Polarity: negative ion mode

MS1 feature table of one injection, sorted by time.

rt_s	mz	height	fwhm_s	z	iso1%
962	117.925	5.5e1	25	-	-
962	627.430	4.1e1	6	-	-
962	151.874	1.8e1	7	-	-
962	885.659	1.5e1	6	-	-
963	243.790	9.1e0	4	-	-
963	494.100	4.0e1	12	-	-
963	236.818	1.6e1	6	-	-
964	521.311	2.8e1	4	-	-
964	221.842	2.7e1	4	-	-
964	1050.769	2.7e1	5	-	-
964	1063.787	2.3e1	6	-	-
965	425.383	2.8e1	5	-	-
965	780.372	2.5e1	3	-	-
965	424.379	6.0e1	7	-	-
965	671.505	1.5e1	4	-	-
965	143.865	1.3e1	6	-	-
966	101.933	3.2e1	4	-	-
966	913.658	1.6e1	5	-	-
966	697.501	4.9e1	7	-	-
966	102.935	1.5e1	13	-	-
967	465.340	6.3e1	6	-	-
967	409.275	3.5e1	3	-	-
967	925.230	2.7e1	6	-	-
967	218.822	1.8e1	6	-	-
967	127.870	1.7e1	8	-	-
967	199.850	5.1e1	21	-	-
967	627.439	4.4e1	5	-	-
967	1134.820	1.2e1	6	-	-
968	234.814	3.2e1	7	-	-
968	114.936	1.9e1	5	-	-
968	164.835	4.2e1	11	-	-
968	889.680	2.6e1	5	-	-
968	1051.815	2.1e1	6	-	-
968	733.494	1.5e1	4	-	-
968	425.266	1.3e1	4	-	-
969	806.606	1.5e1	5	-	-
969	325.186	1.6e1	4	-	-
969	125.876	1.4e1	6	-	-
970	873.666	3.5e1	6	-	-
970	125.930	2.7e1	5	-	-
